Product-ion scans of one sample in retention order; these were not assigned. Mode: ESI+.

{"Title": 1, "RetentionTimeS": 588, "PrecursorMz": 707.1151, "moz": [117.0901, 123.0406, 131.0696, 137.0564, 175.1324, 181.0818, 197.0771, 209.0762, 211.0929, 255.1187, 329.1543, 682.7653, 683.1111, 707.1112], "RelativeIntensity": [17, 27, 36, 15, 15, 17, 23, 16, 16, 19, 22, 19, 17, 100]}

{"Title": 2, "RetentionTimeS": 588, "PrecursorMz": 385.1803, "moz": [97.0634, 107.0840, 121.0609, 123.0406, 123.0801, 125.0190, 137.0560, 179.0663, 181.0821, 183.0608, 197.0777, 223.0912, 237.1070, 255.1199], "RelativeIntensity": [24, 16, 15, 41, 57, 21, 25, 25, 38, 47, 21, 18, 24, 100]}

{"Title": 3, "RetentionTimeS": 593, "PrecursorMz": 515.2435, "moz": [99.0440, 123.0402, 123.0804, 137.0554, 181.0819, 195.0976, 197.0765, 209.0786, 211.0941, 223.0951, 237.1085, 255.1198, 267.1186, 513.2694], "RelativeIntensity": [28, 100, 61, 48, 65, 59, 68, 44, 32, 35, 39, 61, 42, 28]}

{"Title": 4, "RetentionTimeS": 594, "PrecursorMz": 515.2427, "moz": [121.0609, 123.0413, 123.0793, 137.0564, 137.0950, 181.0836, 195.0975, 197.0759, 209.0767, 223.0903, 237.1084, 255.1184, 267.1188, 295.1497], "RelativeIntensity": [29, 100, 50, 38, 29, 57, 41, 73, 55, 36, 43, 50, 56, 35]}

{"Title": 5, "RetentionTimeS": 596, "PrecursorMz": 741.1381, "moz": [117.0900, 123.0404, 123.0801, 131.0696, 175.1304, 197.0781, 209.0764, 237.1071, 255.1178, 381.1847, 716.7928, 717.1284, 717.4600, 741.1356], "RelativeIntensity": [16, 24, 11, 27, 16, 17, 15, 12, 17, 13, 17, 21, 17, 100]}

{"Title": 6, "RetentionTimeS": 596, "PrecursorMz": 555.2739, "moz": [123.0406, 123.0794, 137.0559, 179.0671, 181.0819, 193.0809, 195.0969, 237.1088, 251.1236, 255.1181, 295.1509, 307.1502, 311.1437, 552.6345], "RelativeIntensity": [100, 31, 40, 34, 53, 41, 52, 43, 32, 30, 39, 30, 32, 60]}

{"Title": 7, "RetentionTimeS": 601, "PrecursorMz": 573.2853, "moz": [123.0404, 123.0811, 137.0561, 179.1046, 181.0830, 195.0976, 197.0771, 209.0768, 223.0915, 255.1184, 295.1506, 311.1457, 329.1558, 571.4643], "RelativeIntensity": [92, 39, 58, 37, 74, 38, 55, 50, 43, 59, 37, 39, 100, 63]}

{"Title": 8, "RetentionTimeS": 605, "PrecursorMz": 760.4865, "moz": [117.0898, 123.0409, 131.0682, 137.0566, 181.0837, 195.0972, 197.0777, 209.0765, 255.1171, 329.1567, 369.1833, 736.4758, 736.8082, 760.4821], "RelativeIntensity": [15, 22, 28, 16, 15, 12, 17, 13, 17, 12, 12, 17, 13, 100]}

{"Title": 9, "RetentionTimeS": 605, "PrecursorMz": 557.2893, "moz": [123.0406, 123.0788, 137.0567, 181.0820, 183.0612, 195.0971, 197.0782, 209.0785, 223.0932, 235.1321, 237.1102, 251.1237, 255.1183, 295.1506], "RelativeIntensity": [100, 57, 55, 62, 34, 68, 44, 42, 45, 40, 60, 38, 48, 38]}

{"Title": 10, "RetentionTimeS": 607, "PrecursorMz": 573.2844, "moz": [123.0411, 137.0567, 179.1032, 181.0830, 195.0988, 197.0774, 209.0778, 237.1089, 255.1195, 295.1517, 311.1414, 329.1555, 571.4677, 573.2874], "RelativeIntensity": [83, 48, 37, 59, 37, 80, 36, 40, 48, 35, 35, 100, 56, 39]}

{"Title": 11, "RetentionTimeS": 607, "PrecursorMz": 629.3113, "moz": [123.0405, 137.0552, 181.0824, 183.0607, 195.0965, 197.0772, 209.0772, 237.1103, 255.1201, 311.1450, 323.1466, 325.1609, 329.1559, 341.1546], "RelativeIntensity": [78, 35, 51, 30, 44, 53, 62, 37, 59, 31, 34, 45, 100, 30]}

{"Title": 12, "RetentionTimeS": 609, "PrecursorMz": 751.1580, "moz": [117.0913, 123.0414, 123.0792, 137.0567, 175.1313, 181.0838, 197.0780, 209.0760, 237.1100, 329.1544, 748.5068, 749.0112, 749.5145, 751.1519], "RelativeIntensity": [13, 22, 16, 17, 12, 14, 13, 15, 13, 15, 49, 39, 24, 100]}

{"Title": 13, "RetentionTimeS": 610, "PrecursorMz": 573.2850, "moz": [123.0408, 123.0793, 137.0565, 181.0830, 183.0605, 197.0767, 209.0787, 237.1062, 251.1244, 255.1190, 313.1632, 329.1544, 571.4640, 573.2896], "RelativeIntensity": [77, 73, 63, 77, 47, 55, 50, 33, 35, 69, 35, 100, 45, 36]}

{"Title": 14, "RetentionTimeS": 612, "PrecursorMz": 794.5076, "moz": [117.0898, 123.0405, 131.0694, 137.0565, 175.1327, 197.0776, 209.0771, 255.1177, 403.1907, 770.1610, 770.5016, 790.8453, 791.1814, 794.5060], "RelativeIntensity": [15, 19, 24, 12, 16, 13, 13, 11, 18, 12, 14, 15, 17, 100]}

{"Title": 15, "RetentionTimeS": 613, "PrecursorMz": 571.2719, "moz": [123.0411, 123.0801, 137.0571, 179.0645, 181.0828, 195.0983, 197.0768, 209.0765, 235.1294, 237.1081, 255.1189, 311.1467, 313.1625, 329.1549], "RelativeIntensity": [100, 43, 35, 31, 62, 59, 70, 53, 31, 58, 41, 32, 35, 75]}

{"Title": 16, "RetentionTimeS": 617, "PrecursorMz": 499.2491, "moz": [123.0412, 123.0798, 137.0573, 137.0950, 181.0826, 193.0828, 195.0989, 197.0766, 209.0764, 235.1275, 237.1091, 255.1177, 267.1169, 295.1515], "RelativeIntensity": [100, 49, 54, 32, 54, 33, 33, 32, 39, 38, 45, 47, 32, 45]}

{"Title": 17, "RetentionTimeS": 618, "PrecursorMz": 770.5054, "moz": [117.0906, 123.0417, 123.0796, 137.0566, 175.1315, 181.0823, 183.0604, 195.0987, 197.0767, 209.0759, 237.1094, 295.1497, 425.2139, 770.5011], "RelativeIntensity": [15, 22, 11, 15, 13, 12, 10, 11, 12, 13, 14, 10, 9, 100]}

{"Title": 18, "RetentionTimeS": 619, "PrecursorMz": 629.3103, "moz": [123.0408, 123.0793, 137.0571, 181.0823, 195.0987, 197.0780, 209.0780, 237.1098, 255.1199, 313.1616, 325.1629, 329.1541, 341.1569, 627.5289], "RelativeIntensity": [85, 45, 57, 63, 65, 68, 58, 52, 75, 55, 45, 100, 42, 96]}

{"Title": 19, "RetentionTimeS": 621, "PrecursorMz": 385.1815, "moz": [95.0838, 97.0629, 123.0405, 123.0797, 125.0195, 137.0555, 137.0937, 139.0727, 181.0822, 183.0615, 195.0982, 197.0763, 237.1101, 255.1190], "RelativeIntensity": [23, 23, 77, 46, 25, 23, 26, 23, 47, 51, 39, 26, 32, 100]}

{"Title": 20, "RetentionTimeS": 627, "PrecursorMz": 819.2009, "moz": [117.0902, 123.0411, 123.0796, 137.0582, 175.1323, 181.0837, 197.0771, 209.0773, 255.1201, 329.1577, 387.1946, 441.2085, 443.2215, 819.1959], "RelativeIntensity": [22, 18, 12, 12, 15, 16, 16, 14, 13, 13, 12, 10, 15, 100]}

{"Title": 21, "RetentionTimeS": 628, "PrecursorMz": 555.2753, "moz": [123.0415, 123.0798, 124.0856, 137.0569, 181.0817, 193.0834, 195.0983, 197.0765, 221.1157, 237.1093, 251.1274, 267.1188, 295.1494, 552.6343], "RelativeIntensity": [76, 51, 44, 41, 66, 42, 49, 43, 32, 69, 36, 35, 49, 100]}

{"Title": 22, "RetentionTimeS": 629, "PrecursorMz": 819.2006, "moz": [117.0909, 123.0405, 123.0800, 131.0692, 137.0557, 157.1214, 175.1315, 181.0812, 197.0785, 233.1739, 255.1208, 387.1988, 443.2271, 819.1995], "RelativeIntensity": [30, 20, 17, 13, 15, 14, 25, 15, 13, 13, 18, 15, 13, 100]}

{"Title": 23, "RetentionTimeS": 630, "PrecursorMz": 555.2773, "moz": [123.0412, 123.0809, 124.0852, 137.0565, 177.0873, 181.0836, 193.0835, 195.1001, 209.0765, 237.1091, 255.1201, 295.1117, 552.6365, 553.2885], "RelativeIntensity": [100, 80, 36, 61, 36, 64, 39, 74, 44, 73, 38, 36, 77, 41]}

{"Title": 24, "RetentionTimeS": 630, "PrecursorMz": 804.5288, "moz": [117.0910, 123.0412, 123.0803, 131.0708, 175.1322, 181.0830, 197.0759, 209.0791, 223.0928, 233.1720, 255.1195, 387.1954, 403.1931, 804.5228], "RelativeIntensity": [20, 21, 13, 20, 20, 13, 15, 15, 13, 16, 18, 18, 15, 100]}

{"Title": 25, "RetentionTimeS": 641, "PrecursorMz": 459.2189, "moz": [97.0641, 121.1001, 123.0403, 123.0795, 124.0867, 137.0575, 137.0964, 169.0860, 179.0677, 181.0844, 183.0604, 195.0979, 197.0775, 255.1210], "RelativeIntensity": [57, 47, 54, 100, 36, 28, 31, 33, 32, 33, 28, 28, 40, 44]}

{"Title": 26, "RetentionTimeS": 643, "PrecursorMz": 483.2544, "moz": [109.1009, 121.1003, 123.0411, 123.0801, 124.0861, 137.0590, 139.0737, 179.1036, 181.0815, 195.0992, 209.0763, 237.1084, 481.2544, 483.2605], "RelativeIntensity": [22, 18, 38, 33, 100, 16, 16, 17, 30, 22, 19, 30, 16, 19]}

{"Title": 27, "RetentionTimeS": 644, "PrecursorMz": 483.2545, "moz": [109.0642, 109.1015, 123.0409, 123.0806, 124.0871, 137.0568, 137.0952, 139.0749, 179.0687, 181.0823, 183.0609, 209.0784, 223.0929, 237.1074], "RelativeIntensity": [25, 20, 43, 55, 100, 30, 26, 20, 23, 34, 28, 26, 32, 32]}

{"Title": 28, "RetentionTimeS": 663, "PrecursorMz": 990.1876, "moz": [99.0795, 115.0750, 117.0910, 123.0413, 123.0814, 175.1317, 179.1017, 186.1221, 197.0759, 233.1761, 255.1223, 622.0320, 988.6788, 990.1857], "RelativeIntensity": [3, 5, 4, 5, 4, 12, 3, 7, 3, 5, 3, 6, 7, 100]}

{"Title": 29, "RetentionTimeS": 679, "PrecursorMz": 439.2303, "moz": [97.0665, 109.1005, 123.0415, 123.0801, 124.0871, 125.0939, 139.0745, 179.1055, 181.0828, 209.0771, 237.1098, 251.1233, 437.2278, 439.2346], "RelativeIntensity": [19, 24, 34, 41, 100, 26, 21, 18, 26, 22, 22, 19, 26, 21]}

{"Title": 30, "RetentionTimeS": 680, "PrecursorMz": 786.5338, "moz": [123.0413, 124.0870, 125.0891, 209.0775, 255.1203, 387.1986, 495.2675, 496.2723, 551.3308, 552.3370, 607.3918, 608.3930, 663.4556, 664.4590], "RelativeIntensity": [10, 100, 10, 8, 9, 9, 38, 9, 44, 23, 59, 26, 41, 20]}

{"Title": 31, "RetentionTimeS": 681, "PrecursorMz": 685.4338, "moz": [123.0402, 123.0810, 137.0569, 181.0839, 183.0628, 197.0802, 209.0771, 255.1197, 311.1452, 329.1575, 341.1551, 381.1896, 385.1783, 685.4361], "RelativeIntensity": [5, 8, 5, 10, 4, 7, 7, 6, 6, 13, 6, 5, 4, 100]}

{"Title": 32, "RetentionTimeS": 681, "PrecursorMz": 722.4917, "moz": [439.2046, 495.2664, 496.2697, 497.2706, 551.3284, 552.3330, 607.3917, 608.3944, 609.3953, 663.4541, 664.4582, 665.4616, 685.4359, 686.4429], "RelativeIntensity": [22, 90, 33, 7, 97, 41, 100, 33, 8, 61, 34, 8, 26, 9]}

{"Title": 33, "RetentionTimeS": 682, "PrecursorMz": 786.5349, "moz": [123.0413, 123.0810, 124.0869, 125.0903, 197.0781, 209.0786, 495.2693, 496.2699, 551.3286, 552.3322, 607.3912, 608.3932, 663.4521, 664.4586], "RelativeIntensity": [4, 5, 100, 8, 4, 6, 33, 8, 36, 17, 40, 20, 32, 17]}

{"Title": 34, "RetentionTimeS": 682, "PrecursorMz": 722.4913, "moz": [439.2028, 495.2666, 496.2712, 551.3286, 552.3345, 553.3348, 607.3923, 608.3939, 609.3970, 663.4538, 664.4578, 665.4623, 685.4342, 686.4359], "RelativeIntensity": [21, 93, 29, 100, 36, 9, 86, 35, 8, 64, 34, 6, 28, 8]}

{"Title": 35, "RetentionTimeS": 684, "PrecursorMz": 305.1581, "moz": [97.0644, 109.0665, 109.1009, 111.0431, 115.0772, 123.0804, 137.0985, 153.0506, 155.1058, 169.0886, 247.0917, 249.1094, 303.1443, 305.1564], "RelativeIntensity": [6, 2, 3, 2, 3, 9, 2, 2, 2, 4, 6, 2, 11, 100]}

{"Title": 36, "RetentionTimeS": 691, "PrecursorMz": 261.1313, "moz": [67.0540, 79.0541, 81.0690, 91.0564, 93.0719, 109.0983, 123.0813, 123.1148, 149.0615, 159.1233, 167.0681, 259.1160, 261.1311], "RelativeIntensity": [3, 4, 4, 3, 3, 4, 4, 3, 3, 4, 3, 33, 100]}

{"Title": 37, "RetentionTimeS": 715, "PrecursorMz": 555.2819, "moz": [123.0417, 137.0576, 181.0854, 193.0838, 195.1008, 197.0792, 209.0790, 223.0944, 237.1105, 255.1207, 295.1180, 295.1548, 309.1298, 552.6385], "RelativeIntensity": [100, 34, 68, 39, 47, 36, 38, 39, 61, 48, 35, 37, 31, 56]}

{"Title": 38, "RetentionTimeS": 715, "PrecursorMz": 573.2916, "moz": [123.0426, 137.0583, 181.0854, 197.0799, 209.0786, 223.0966, 237.1085, 251.1264, 255.1214, 267.1200, 295.1539, 311.1461, 313.1678, 329.1598], "RelativeIntensity": [60, 47, 45, 64, 25, 26, 34, 26, 59, 24, 35, 24, 28, 100]}

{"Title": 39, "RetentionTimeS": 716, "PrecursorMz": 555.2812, "moz": [123.0430, 137.0588, 181.0844, 195.0998, 197.0800, 209.0799, 223.0961, 237.1113, 251.1258, 255.1217, 309.1701, 552.6420, 553.3003, 555.2818], "RelativeIntensity": [100, 28, 57, 44, 30, 31, 45, 51, 43, 33, 34, 61, 27, 41]}

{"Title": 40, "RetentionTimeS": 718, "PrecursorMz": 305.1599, "moz": [109.0670, 111.0818, 123.0798, 247.0992, 249.1123, 289.1410, 303.1456, 305.1592], "RelativeIntensity": [3, 2, 4, 4, 7, 2, 14, 100]}

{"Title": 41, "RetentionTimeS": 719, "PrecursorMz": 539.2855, "moz": [123.0419, 177.0900, 181.0854, 193.0862, 195.1009, 197.0795, 209.0809, 235.1319, 237.1105, 251.1280, 282.2804, 283.2853, 295.1558, 537.2722], "RelativeIntensity": [56, 33, 53, 34, 39, 30, 36, 30, 44, 41, 100, 29, 44, 31]}

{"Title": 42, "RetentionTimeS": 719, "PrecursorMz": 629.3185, "moz": [123.0417, 137.0589, 181.0849, 195.1008, 197.0799, 209.0795, 255.1225, 295.1538, 311.1481, 313.1652, 323.1490, 325.1659, 329.1597, 341.1595], "RelativeIntensity": [65, 34, 47, 31, 38, 46, 64, 29, 28, 25, 35, 38, 100, 25]}

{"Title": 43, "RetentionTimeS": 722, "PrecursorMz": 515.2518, "moz": [123.0428, 137.0581, 181.0850, 193.0855, 195.1012, 197.0799, 209.0793, 223.0961, 237.1120, 251.1283, 253.1094, 255.1233, 267.1210, 513.2706], "RelativeIntensity": [100, 29, 37, 28, 26, 38, 44, 24, 51, 24, 25, 51, 30, 23]}

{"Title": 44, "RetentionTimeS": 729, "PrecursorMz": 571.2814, "moz": [123.0433, 137.0589, 181.0853, 193.0854, 195.1003, 197.0805, 209.0804, 223.0973, 237.1122, 255.1240, 267.1254, 295.1564, 311.1509, 329.1616], "RelativeIntensity": [100, 44, 69, 43, 63, 51, 71, 39, 60, 58, 49, 55, 38, 95]}

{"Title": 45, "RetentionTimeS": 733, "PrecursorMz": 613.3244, "moz": [123.0425, 137.0591, 181.0863, 195.1022, 197.0797, 209.0820, 221.1168, 237.1139, 255.1248, 295.1552, 311.1506, 313.1671, 329.1608, 613.3280], "RelativeIntensity": [77, 38, 70, 55, 37, 61, 39, 41, 36, 65, 60, 39, 100, 36]}

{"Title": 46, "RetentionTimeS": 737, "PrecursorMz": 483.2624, "moz": [123.0424, 137.0591, 165.0558, 181.0861, 193.0864, 195.1027, 197.0808, 209.0807, 223.0955, 235.1328, 237.1127, 267.1223, 481.2797, 483.2582], "RelativeIntensity": [81, 34, 34, 85, 49, 47, 36, 69, 55, 41, 100, 39, 46, 39]}

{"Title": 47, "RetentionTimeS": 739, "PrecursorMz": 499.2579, "moz": [123.0424, 137.0591, 179.1079, 181.0857, 193.0862, 195.1021, 197.0813, 209.0817, 223.0981, 235.1362, 237.1132, 255.1248, 295.1548, 311.1530], "RelativeIntensity": [100, 42, 48, 74, 35, 58, 62, 39, 46, 36, 72, 73, 58, 34]}

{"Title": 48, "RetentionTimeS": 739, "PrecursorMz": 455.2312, "moz": [123.0437, 137.0592, 181.0874, 193.0866, 195.1029, 197.0818, 209.0825, 223.0981, 237.1139, 251.1290, 255.1221, 265.1087, 267.1214, 295.1554], "RelativeIntensity": [89, 32, 44, 48, 36, 46, 100, 46, 31, 34, 31, 36, 46, 34]}

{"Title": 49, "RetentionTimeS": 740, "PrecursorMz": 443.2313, "moz": [123.0439, 137.0605, 179.0726, 181.0875, 183.0654, 195.1022, 197.0822, 209.0816, 223.0986, 237.1130, 237.1484, 253.1078, 255.1236, 295.1564], "RelativeIntensity": [100, 29, 33, 70, 54, 44, 68, 44, 41, 71, 38, 44, 66, 37]}

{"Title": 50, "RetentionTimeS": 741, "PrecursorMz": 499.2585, "moz": [123.0437, 137.0594, 179.0701, 181.0866, 193.0858, 195.1043, 197.0804, 209.0814, 223.0967, 237.1144, 251.1278, 253.1086, 255.1236, 295.1559], "RelativeIntensity": [100, 50, 34, 74, 37, 43, 45, 54, 46, 80, 39, 33, 67, 38]}

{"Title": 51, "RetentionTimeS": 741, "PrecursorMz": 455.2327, "moz": [123.0434, 181.0858, 183.0662, 193.0879, 197.0800, 209.0816, 223.0971, 237.1145, 251.0938, 255.1244, 267.1255, 325.1655, 453.2491, 455.2296], "RelativeIntensity": [98, 78, 33, 37, 34, 100, 37, 40, 31, 32, 39, 28, 30, 29]}

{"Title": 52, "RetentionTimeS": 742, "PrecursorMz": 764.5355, "moz": [123.0435, 137.0600, 195.1010, 197.0812, 209.0818, 255.1242, 329.1625, 387.2029, 403.2033, 762.0163, 762.2659, 762.5115, 762.7712, 764.5355], "RelativeIntensity": [14, 10, 7, 12, 8, 12, 9, 11, 10, 11, 11, 10, 10, 100]}

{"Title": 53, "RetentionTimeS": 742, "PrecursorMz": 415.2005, "moz": [121.0634, 123.0433, 181.0854, 183.0666, 195.1024, 197.0814, 207.1011, 209.0816, 223.0968, 237.1121, 255.1235, 256.1301, 267.1236, 281.1418], "RelativeIntensity": [14, 55, 24, 20, 24, 33, 14, 100, 34, 19, 52, 21, 18, 14]}

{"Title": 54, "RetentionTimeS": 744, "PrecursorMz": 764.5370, "moz": [123.0442, 137.0595, 181.0865, 197.0831, 237.1143, 255.1263, 329.1621, 387.2039, 403.2011, 443.2315, 762.0167, 762.2656, 762.5183, 764.5369], "RelativeIntensity": [9, 7, 11, 9, 7, 10, 9, 9, 10, 7, 9, 8, 8, 100]}

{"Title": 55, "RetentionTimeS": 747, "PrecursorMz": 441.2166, "moz": [123.0434, 137.0588, 179.0712, 181.0861, 183.0655, 193.0859, 197.0808, 209.0814, 223.0990, 235.1358, 237.1142, 251.1298, 267.1236, 295.1549], "RelativeIntensity": [100, 36, 30, 52, 30, 46, 39, 50, 33, 31, 71, 30, 28, 34]}

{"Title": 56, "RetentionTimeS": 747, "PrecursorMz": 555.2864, "moz": [123.0438, 137.0592, 181.0862, 193.0875, 195.1005, 197.0818, 209.0822, 223.0978, 235.1352, 237.1154, 251.1272, 295.1552, 311.1533, 552.6443], "RelativeIntensity": [100, 40, 90, 47, 58, 60, 63, 39, 45, 60, 52, 63, 50, 89]}

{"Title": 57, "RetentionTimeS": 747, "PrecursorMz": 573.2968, "moz": [123.0435, 137.0593, 181.0866, 183.0650, 195.1025, 197.0819, 209.0828, 237.1145, 253.1082, 255.1246, 295.1563, 311.1514, 329.1616, 573.2991], "RelativeIntensity": [100, 56, 71, 43, 55, 73, 61, 71, 49, 77, 46, 44, 90, 41]}

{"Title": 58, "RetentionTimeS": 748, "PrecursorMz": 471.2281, "moz": [123.0434, 137.0594, 181.0864, 193.0865, 195.1035, 197.0817, 207.1024, 209.0806, 223.0966, 237.1157, 255.1242, 267.1257, 281.1389, 469.2610], "RelativeIntensity": [79, 42, 40, 26, 26, 45, 29, 100, 39, 39, 37, 32, 29, 26]}

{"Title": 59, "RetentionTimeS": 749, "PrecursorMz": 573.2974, "moz": [123.0440, 137.0593, 181.0861, 193.0880, 195.1027, 197.0821, 209.0827, 223.0997, 237.1136, 255.1234, 295.1572, 311.1528, 313.1679, 329.1634], "RelativeIntensity": [89, 71, 100, 42, 64, 82, 50, 43, 72, 58, 37, 42, 57, 99]}

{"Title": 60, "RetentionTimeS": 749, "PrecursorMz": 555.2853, "moz": [123.0439, 137.0597, 177.0932, 181.0864, 193.0850, 195.1034, 223.0968, 237.1145, 251.1276, 253.1092, 267.1263, 295.1570, 552.6470, 553.2989], "RelativeIntensity": [100, 58, 37, 58, 40, 54, 44, 61, 40, 38, 43, 51, 55, 37]}

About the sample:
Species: Homo sapiens
MS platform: maXis
Method: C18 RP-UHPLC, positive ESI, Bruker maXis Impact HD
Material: feces (swab extract)
Extract: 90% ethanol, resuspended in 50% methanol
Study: feeding study
MassIVE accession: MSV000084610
